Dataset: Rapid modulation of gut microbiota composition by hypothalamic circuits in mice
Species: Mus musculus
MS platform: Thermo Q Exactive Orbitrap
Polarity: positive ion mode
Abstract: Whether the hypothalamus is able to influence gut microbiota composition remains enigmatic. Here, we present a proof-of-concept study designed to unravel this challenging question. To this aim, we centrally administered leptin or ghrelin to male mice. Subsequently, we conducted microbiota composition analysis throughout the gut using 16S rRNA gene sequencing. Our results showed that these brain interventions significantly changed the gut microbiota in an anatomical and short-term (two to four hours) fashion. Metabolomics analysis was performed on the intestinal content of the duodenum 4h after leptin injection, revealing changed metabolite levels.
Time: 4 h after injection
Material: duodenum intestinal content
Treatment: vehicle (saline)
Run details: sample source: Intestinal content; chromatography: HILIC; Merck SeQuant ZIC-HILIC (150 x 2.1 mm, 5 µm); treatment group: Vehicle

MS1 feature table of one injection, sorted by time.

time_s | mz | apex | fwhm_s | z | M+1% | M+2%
174 | 290.1163 | 6.4e5 | 13 | - | - | -
174 | 82.0481 | 6.4e5 | 26 | 1 | 5 | -
174 | 330.2018 | 6.3e5 | 13 | - | - | -
174 | 675.3338 | 4.0e5 | 16 | 1 | 40 | -
174 | 116.0528 | 3.1e5 | 13 | - | - | -
174 | 114.0372 | 3.0e5 | 13 | - | - | -
174 | 165.0620 | 2.9e5 | 13 | - | - | -
174 | 122.0600 | 2.6e5 | 13 | - | - | -
174 | 203.1025 | 2.3e5 | 13 | - | - | -
174 | 163.0558 | 2.2e5 | 16 | - | - | -
174 | 122.0270 | 2.1e5 | 13 | - | - | -
174 | 431.2318 | 1.7e5 | 10 | - | - | -
174 | 327.1657 | 1.1e5 | 16 | - | - | -
174 | 167.0646 | 9.3e4 | 13 | - | - | -
174 | 182.9851 | 6.1e4 | 95 | - | - | -
174 | 81.0643 | 5.1e4 | 212 | - | - | -
174 | 181.1334 | 4.0e4 | 55 | - | - | -
174 | 462.2326 | 3.4e4 | 13 | - | - | -
174 | 324.2894 | 3.4e4 | 59 | - | - | -
177 | 100.0756 | 1.1e6 | 32 | - | - | -
177 | 264.0533 | 1.0e6 | 16 | 1 | 11 | -
177 | 60.0446 | 4.0e5 | 13 | - | - | -
177 | 120.0655 | 3.9e5 | 29 | - | - | -
177 | 162.0527 | 3.4e5 | 20 | - | - | -
177 | 138.0660 | 3.4e5 | 16 | - | - | -
177 | 281.0798 | 2.7e5 | 16 | - | - | -
177 | 371.1919 | 2.4e5 | 16 | - | - | -
177 | 428.2497 | 1.6e5 | 26 | - | - | -
177 | 487.2509 | 1.3e5 | 13 | - | - | -
177 | 211.1328 | 6.8e4 | 20 | - | - | -
177 | 195.0875 | 6.1e4 | 33 | - | - | -
177 | 226.1071 | 5.4e4 | 26 | - | - | -
177 | 116.1070 | 4.1e4 | 23 | - | - | -
177 | 131.0814 | 3.9e4 | 29 | - | - | -
180 | 215.1025 | 5.9e5 | 32 | 1 | 9 | -
180 | 157.0739 | 4.7e5 | 13 | - | - | -
180 | 233.1129 | 4.1e5 | 13 | - | - | -
180 | 272.1601 | 3.9e5 | 20 | - | - | -
180 | 147.0763 | 2.3e5 | 20 | - | - | -
180 | 198.0760 | 2.2e5 | 36 | - | - | -
